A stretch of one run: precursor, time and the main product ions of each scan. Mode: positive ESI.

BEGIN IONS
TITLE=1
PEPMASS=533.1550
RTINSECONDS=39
97.0272 17
182.0377 17
191.0388 82
200.0428 69
261.0276 16
263.0613 51
272.0653 90
279.0372 25
281.0686 41
321.0445 19
344.0833 27
353.0903 50
362.0956 100
363.0588 16
END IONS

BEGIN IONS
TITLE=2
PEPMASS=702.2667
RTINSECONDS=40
91.0377 8
97.0277 6
145.0489 32
163.0595 100
164.0632 10
263.0609 5
272.0633 7
281.0694 7
325.1123 27
343.1231 12
353.0910 13
357.2114 6
362.0965 60
365.1048 38
END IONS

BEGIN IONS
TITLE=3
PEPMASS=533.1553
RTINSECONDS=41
182.0332 44
191.0394 57
200.0458 49
242.0575 20
263.0594 52
272.0640 51
279.0394 24
281.0709 52
321.0462 38
344.0836 17
353.0897 58
362.0959 100
364.0881 16
381.0713 16
END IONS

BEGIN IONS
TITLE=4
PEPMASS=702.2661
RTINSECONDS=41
127.0362 5
145.0487 21
163.0599 100
164.0621 9
263.0565 5
272.0641 9
281.0693 7
325.1136 20
326.1146 7
343.1218 8
353.0903 11
362.0963 59
363.0991 7
365.1057 35
END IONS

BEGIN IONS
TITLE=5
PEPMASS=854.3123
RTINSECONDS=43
126.0516 8
138.0558 20
163.0572 6
168.0663 25
186.0764 42
204.0863 100
205.0888 9
365.1064 17
366.1395 46
367.1393 7
511.1633 85
512.1715 24
513.1613 10
513.2003 5
END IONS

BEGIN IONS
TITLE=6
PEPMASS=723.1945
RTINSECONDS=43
104.0162 4
138.0553 4
183.1518 4
186.0744 4
222.9853 4
261.0267 6
321.0463 7
325.7820 4
365.1033 5
381.0780 100
382.0782 15
383.0749 15
384.0695 5
702.2285 5
END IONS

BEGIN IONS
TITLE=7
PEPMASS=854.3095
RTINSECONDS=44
126.0550 10
138.0545 20
144.0670 7
168.0645 11
186.0759 23
187.0809 5
204.0866 99
365.1072 30
366.1376 28
367.1398 6
435.1281 7
511.1629 100
512.1729 22
513.1756 11
END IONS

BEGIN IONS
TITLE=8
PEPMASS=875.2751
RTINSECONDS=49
263.0582 5
272.0619 10
321.0630 4
353.0899 13
362.0965 100
363.1006 18
364.0996 5
365.1040 6
388.0880 4
529.1500 5
533.1527 14
533.6454 8
533.6761 5
534.1654 7
END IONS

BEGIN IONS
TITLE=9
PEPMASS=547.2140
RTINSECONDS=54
94.0814 2
132.0786 5
144.0806 6
146.0600 15
159.0891 4
170.0577 4
188.0703 100
189.0742 17
190.0738 3
205.0972 29
206.0978 2
235.1187 2
365.0974 3
413.2383 2
END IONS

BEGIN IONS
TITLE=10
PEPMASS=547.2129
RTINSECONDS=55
144.0802 4
146.0600 13
159.0913 4
170.0595 2
188.0700 100
189.0741 12
190.0768 4
205.0970 22
206.1014 2
365.0997 3
END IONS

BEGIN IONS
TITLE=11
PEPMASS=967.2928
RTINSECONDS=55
305.0895 15
362.7734 7
365.1052 100
366.1075 25
367.1147 8
441.1640 8
537.0359 8
581.1255 10
590.0950 8
603.1924 10
604.2009 9
625.1804 87
625.2903 8
626.1824 18
END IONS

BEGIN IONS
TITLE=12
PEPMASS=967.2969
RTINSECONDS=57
305.0850 19
321.0999 6
362.1014 7
362.2432 7
365.1037 100
366.1046 19
452.1063 7
625.1773 61
625.6152 9
626.1806 12
627.1832 12
641.1376 13
696.5981 8
732.2065 8
END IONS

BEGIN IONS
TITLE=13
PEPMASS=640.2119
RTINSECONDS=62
136.0624 100
145.0323 11
168.0732 9
203.1028 9
229.0613 10
269.0126 10
275.0093 10
278.9896 10
298.0960 63
299.0975 22
321.0426 16
407.8400 11
459.1629 10
463.1203 10
END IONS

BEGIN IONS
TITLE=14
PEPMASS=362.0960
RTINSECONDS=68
91.0389 35
115.0375 29
145.0489 46
153.0334 49
158.9967 25
159.0334 22
161.0278 34
163.0583 31
182.0362 64
191.0376 100
200.0441 49
263.0605 31
279.0359 50
305.0836 30
END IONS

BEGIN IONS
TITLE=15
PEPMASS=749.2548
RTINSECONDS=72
124.0846 10
198.0244 14
279.0910 40
280.0941 20
310.0038 10
318.0630 41
321.1015 28
323.0952 11
441.1450 100
442.1481 12
443.1383 12
603.1939 43
604.1972 16
749.2542 18
END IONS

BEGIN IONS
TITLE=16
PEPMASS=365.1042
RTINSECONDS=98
177.1007 6
180.9977 6
185.0425 9
190.0380 6
191.0341 11
205.0537 6
246.0889 6
258.9355 6
275.1559 8
280.0429 7
286.9178 6
342.9380 7
347.0999 9
365.1046 100
END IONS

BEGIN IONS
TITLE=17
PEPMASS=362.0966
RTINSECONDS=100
85.0298 47
97.0291 45
108.9868 40
112.9910 39
127.0362 40
145.0484 100
169.0099 38
170.9997 47
182.0324 54
191.0399 80
200.0489 74
261.0352 51
279.0407 67
283.2425 44
END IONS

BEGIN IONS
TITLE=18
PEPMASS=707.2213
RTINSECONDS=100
138.0706 10
204.0841 12
223.1842 10
263.0594 12
279.0393 18
281.0653 11
346.8886 11
365.1036 100
366.1074 22
392.9709 10
446.0732 11
517.0734 10
530.2614 11
705.7201 10
END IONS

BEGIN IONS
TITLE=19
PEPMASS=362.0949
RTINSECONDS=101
85.0296 54
97.0287 78
145.0502 91
146.0359 54
156.0393 47
159.0000 76
167.9986 49
168.0913 49
182.0308 73
200.0449 100
219.9973 48
261.0328 83
279.0325 51
305.0859 49
END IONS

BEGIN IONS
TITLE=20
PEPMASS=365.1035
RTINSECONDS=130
97.0273 9
153.0710 9
162.9784 8
163.9646 8
191.0339 9
203.0508 10
209.9622 8
268.9474 9
276.1908 10
297.0919 9
348.1006 10
349.0953 9
357.8786 11
365.1042 100
END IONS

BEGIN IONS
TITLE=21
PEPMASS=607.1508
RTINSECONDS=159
114.9991 4
146.0654 6
157.0143 4
187.0359 6
204.0918 5
264.9883 4
279.0918 13
301.0721 100
302.0763 17
303.0744 12
303.1397 4
307.0882 8
329.0685 8
481.9397 4
END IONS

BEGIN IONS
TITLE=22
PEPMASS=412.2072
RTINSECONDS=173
86.0997 9
104.1126 9
125.0016 11
128.0199 8
154.9411 8
184.0739 100
185.0861 8
191.0207 8
197.0435 8
203.0265 8
229.1405 13
251.1057 9
334.9309 8
354.8794 8
END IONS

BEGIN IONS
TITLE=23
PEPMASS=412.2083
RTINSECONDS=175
86.0990 13
124.9993 10
129.9956 8
149.0543 7
180.1404 7
184.0382 7
184.0716 100
185.0751 7
216.1228 22
223.0300 8
229.1440 9
290.9190 7
341.2288 7
366.1623 8
END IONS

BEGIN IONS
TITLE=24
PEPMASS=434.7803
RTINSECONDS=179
89.0587 56
93.0678 51
111.0448 59
129.1265 52
136.0782 52
145.0530 100
164.9894 50
172.9401 50
262.0490 50
267.9668 49
279.0338 70
307.0559 50
415.2602 66
425.1872 51
END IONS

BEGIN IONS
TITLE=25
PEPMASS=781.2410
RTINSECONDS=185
145.0493 7
147.0635 8
156.0767 20
311.0805 77
312.0812 14
313.0752 8
318.0623 20
353.0916 43
354.0929 11
473.1329 100
474.1375 25
635.1859 41
636.1955 12
781.2451 11
END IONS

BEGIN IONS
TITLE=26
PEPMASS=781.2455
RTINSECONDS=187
156.0108 8
156.0763 23
311.0796 62
313.0788 12
318.0636 18
336.0719 8
353.0907 58
354.0919 11
473.1331 100
474.1360 33
475.1325 7
635.1848 44
636.1910 13
781.2441 8
END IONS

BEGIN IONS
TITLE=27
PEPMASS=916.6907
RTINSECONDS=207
86.0979 85
88.9790 52
116.0711 81
171.1122 62
199.0745 49
205.1251 47
215.1382 100
241.0815 50
372.1944 48
372.2331 55
401.2307 67
702.3182 56
715.0245 49
729.3273 64
END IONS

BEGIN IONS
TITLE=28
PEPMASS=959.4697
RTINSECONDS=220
86.0961 11
136.0598 11
183.1474 29
211.1433 33
212.1511 16
270.1730 12
286.1761 100
287.1783 15
335.2509 15
386.9021 11
561.7625 12
606.7256 11
648.3173 14
809.3908 15
END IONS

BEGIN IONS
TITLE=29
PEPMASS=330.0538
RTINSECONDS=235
92.0483 20
108.0443 53
127.0491 26
156.0108 61
156.0773 100
173.0585 16
195.9720 17
213.9858 19
214.0804 24
230.0786 22
248.0515 18
250.0026 20
305.9988 19
311.0808 30
END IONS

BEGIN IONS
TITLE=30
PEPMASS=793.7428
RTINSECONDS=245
169.1329 14
183.1488 30
185.0925 22
197.1290 17
211.1436 18
213.0870 100
214.0884 14
228.1686 16
284.1236 32
339.2012 38
443.1420 21
514.1799 26
763.9232 37
764.4207 26
END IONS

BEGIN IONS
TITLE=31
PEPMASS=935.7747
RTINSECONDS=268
136.0747 60
197.1282 81
230.1120 59
280.1635 56
325.1872 64
367.1740 50
396.2231 100
422.7352 55
423.2382 42
509.3131 65
563.2922 43
622.3958 50
844.4688 60
845.4614 61
END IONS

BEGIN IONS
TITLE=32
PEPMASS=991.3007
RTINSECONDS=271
84.0445 41
143.1151 43
169.1333 90
186.0752 45
197.1273 75
200.0999 43
211.1467 46
226.1176 47
252.1059 52
280.1623 100
325.1865 73
396.2239 52
448.2244 40
522.7925 56
END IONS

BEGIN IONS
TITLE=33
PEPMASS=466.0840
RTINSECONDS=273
108.0450 29
154.0591 13
155.0678 28
156.0115 100
156.0764 87
182.0787 14
218.0213 19
243.0860 71
245.1035 12
246.1115 14
247.1152 15
310.0729 100
311.0138 18
466.0816 91
END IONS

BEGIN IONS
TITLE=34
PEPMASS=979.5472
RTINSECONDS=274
141.1017 32
198.1223 55
205.0935 30
226.1175 100
268.1632 89
297.1515 33
410.2367 50
453.2487 42
480.3144 41
567.3397 34
661.3768 32
770.4159 37
861.9374 34
884.5025 30
END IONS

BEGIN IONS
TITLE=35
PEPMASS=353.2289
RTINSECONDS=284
107.0857 16
109.1053 17
111.0764 17
120.0863 16
123.0796 28
131.0837 27
141.0676 16
151.0366 21
159.1188 24
198.0243 18
272.1649 17
280.8725 17
294.2430 23
353.2265 100
END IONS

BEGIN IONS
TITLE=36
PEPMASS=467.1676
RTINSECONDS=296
135.0833 26
140.0636 11
165.9053 11
174.0614 10
183.1119 11
212.0562 11
251.0574 10
331.1764 11
390.4302 11
398.0720 12
406.9902 11
449.1952 10
451.1696 23
467.1665 100
END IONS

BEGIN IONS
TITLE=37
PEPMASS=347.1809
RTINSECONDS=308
114.1032 12
127.0791 11
131.9429 9
141.0816 15
156.0789 10
167.0823 10
172.1203 9
189.1322 10
226.2158 100
227.2200 26
275.2094 10
277.2324 9
287.0426 9
303.0977 9
END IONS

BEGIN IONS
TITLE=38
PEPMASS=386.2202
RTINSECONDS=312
97.1018 12
143.0949 13
154.0664 10
181.7985 10
183.0695 39
184.1245 10
201.0771 66
209.1185 14
219.0910 47
220.0923 13
237.1015 100
258.0743 20
290.9123 10
343.1538 15
END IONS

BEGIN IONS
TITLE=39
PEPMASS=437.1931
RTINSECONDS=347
107.0489 7
115.9540 6
119.0462 6
120.0962 6
152.0790 6
169.0515 6
192.9213 6
259.0895 8
294.1083 7
303.1210 22
381.2261 6
391.1449 10
417.2523 6
437.1948 100
END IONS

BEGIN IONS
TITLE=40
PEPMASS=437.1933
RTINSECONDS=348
119.0838 2
136.0831 2
157.0691 2
161.9600 1
171.1023 2
179.0349 1
242.0921 2
247.1227 1
259.1332 2
303.1176 3
303.1570 1
304.1189 6
334.1747 2
437.1934 100
END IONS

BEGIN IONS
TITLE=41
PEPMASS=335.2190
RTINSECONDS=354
82.0732 10
83.0776 14
109.0969 13
119.0853 12
143.0911 12
194.1547 10
195.1199 10
229.0710 13
234.9234 11
238.9965 11
277.2095 11
294.2037 12
295.2411 21
335.2192 100
END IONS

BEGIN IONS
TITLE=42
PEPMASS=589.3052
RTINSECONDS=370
124.0871 55
156.0121 47
182.0262 79
186.0294 59
204.0431 47
256.1023 42
280.0989 84
293.2098 42
298.1080 100
310.1105 63
328.1225 51
334.1127 38
352.1178 56
466.2240 43
END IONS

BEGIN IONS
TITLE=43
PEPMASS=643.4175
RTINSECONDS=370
176.9926 3
187.0705 2
283.0172 3
293.2110 4
294.2146 2
331.1895 4
332.1897 2
333.2026 100
334.2071 23
335.2172 25
336.2223 5
337.2343 3
531.2972 2
END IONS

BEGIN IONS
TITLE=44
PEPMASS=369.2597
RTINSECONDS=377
72.0424 11
93.0692 11
94.8581 10
95.0828 13
105.0687 11
124.0900 11
132.9290 14
187.1118 12
267.1963 11
275.1975 14
293.2097 100
294.2141 54
310.3675 11
349.1694 15
END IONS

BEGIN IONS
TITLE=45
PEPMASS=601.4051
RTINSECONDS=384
146.9910 3
233.1136 3
289.1728 8
291.1907 44
291.2429 3
292.1949 9
293.2142 3
294.2006 5
315.1910 5
333.2020 100
334.2040 23
335.2087 4
336.2159 3
349.1606 4
END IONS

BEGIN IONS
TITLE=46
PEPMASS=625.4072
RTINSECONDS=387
239.1305 3
275.1505 5
313.1660 3
315.1924 17
316.1950 3
333.2026 100
334.2051 20
335.2160 5
349.1678 5
367.1762 10
385.1915 4
540.0131 4
622.0300 17
623.0292 8
END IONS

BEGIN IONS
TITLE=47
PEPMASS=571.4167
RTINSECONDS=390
93.0736 11
160.0627 13
184.0719 11
186.0119 12
294.2204 12
295.2209 14
296.2213 17
297.2013 100
298.2094 15
313.2668 16
331.1913 11
333.2014 14
335.1742 10
350.1805 12
END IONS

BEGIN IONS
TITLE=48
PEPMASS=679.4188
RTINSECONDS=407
144.9928 25
184.0735 11
263.2011 13
313.1799 67
314.1829 15
315.1890 8
316.1910 5
317.2077 22
318.2125 4
349.2245 7
367.1541 7
385.2004 100
386.2057 29
387.1940 11
END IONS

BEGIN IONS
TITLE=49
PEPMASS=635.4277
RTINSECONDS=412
97.1039 7
114.1544 7
197.0772 7
206.0491 8
212.0881 8
266.9078 7
307.2520 8
317.2058 54
318.2096 18
339.1886 43
341.2096 100
342.2140 11
353.2000 8
355.2180 13
END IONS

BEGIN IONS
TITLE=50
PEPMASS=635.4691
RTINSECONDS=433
95.0881 2
157.0658 1
211.2041 2
283.1401 2
285.2430 4
301.1475 2
333.2044 1
350.2323 4
351.2305 3
375.1839 5
425.2699 4
633.3239 2
633.4808 3
635.4695 100
END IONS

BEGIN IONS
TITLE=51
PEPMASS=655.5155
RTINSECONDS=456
101.0717 9
233.1820 9
256.8813 9
294.2224 8
298.9847 8
299.1601 8
323.2199 8
339.2498 100
340.2586 22
341.2570 19
351.2525 13
377.2632 9
534.9904 9
612.4720 8
END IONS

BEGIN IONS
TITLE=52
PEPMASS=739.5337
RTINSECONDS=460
245.2248 3
260.9924 2
325.1354 2
355.1487 2
395.0339 3
403.2816 4
403.3271 3
447.1902 3
471.2924 2
477.3000 7
690.4570 2
736.4014 3
737.4623 3
739.5331 100
END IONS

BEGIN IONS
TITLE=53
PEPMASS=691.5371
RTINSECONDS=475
239.2373 1
313.2757 2
314.2797 1
379.2657 3
403.2158 1
405.2184 1
413.3108 1
435.2928 1
452.3048 1
453.3022 3
454.3054 1
691.5369 100
END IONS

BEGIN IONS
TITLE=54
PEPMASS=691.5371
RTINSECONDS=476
239.2391 1
313.2755 1
379.2662 2
380.2687 1
403.2173 1
452.3094 1
453.3029 3
691.5375 100
END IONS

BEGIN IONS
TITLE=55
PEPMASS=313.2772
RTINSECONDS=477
85.1038 23
95.0881 20
105.0356 16
107.0871 16
109.1039 25
111.1174 17
120.0800 19
131.0053 17
131.0895 15
184.0941 16
207.1081 17
225.0558 15
257.2491 22
313.2755 100
END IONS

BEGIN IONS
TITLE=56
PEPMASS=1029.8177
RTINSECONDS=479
183.0409 4
184.0724 4
221.1156 4
343.2013 8
354.0792 4
365.1059 6
367.2473 4
373.2375 4
635.3406 4
673.4678 4
691.5384 5
1027.4628 4
1027.8256 8
1029.8223 100
END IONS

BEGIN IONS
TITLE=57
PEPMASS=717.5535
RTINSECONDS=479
123.0499 3
133.0877 5
151.1529 2
182.0820 2
184.0757 3
359.1721 3
379.2627 3
380.2699 3
411.2254 2
412.2323 2
440.3279 2
714.5212 2
715.5401 4
717.5530 100
END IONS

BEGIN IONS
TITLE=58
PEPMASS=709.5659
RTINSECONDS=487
353.2684 44
354.2730 12
379.2845 100
380.2883 31
381.2921 4
413.3090 4
END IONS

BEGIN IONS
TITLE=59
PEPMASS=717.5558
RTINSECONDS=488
147.1205 2
165.0169 3
184.0734 6
376.7870 2
378.2626 2
379.2682 2
385.1854 4
386.1928 3
405.2835 2
415.3228 2
439.3382 2
453.2930 2
714.5329 2
717.5548 100
END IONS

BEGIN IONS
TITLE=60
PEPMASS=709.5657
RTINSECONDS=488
157.0682 3
339.2905 2
353.2685 37
354.2737 10
355.2782 2
379.2857 100
380.2876 26
381.2902 2
413.3091 4
439.3277 4
END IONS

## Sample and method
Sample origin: Homo sapiens
Instrument: maXis
Study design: Human breast milk was extracted with different solvents (methanol and ethanol at 50% and 80%) to compare extraction efficiency. Samples were analysed by C18 reversed-phase UHPLC-MS/MS in positive mode.
Sample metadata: material: breast milk; extract: 80% methanol; method: C18 RP-UHPLC, positive mode, maXis Impact
Dataset: Breast Milk metabolomics - Solvent Screen - take 2
MassIVE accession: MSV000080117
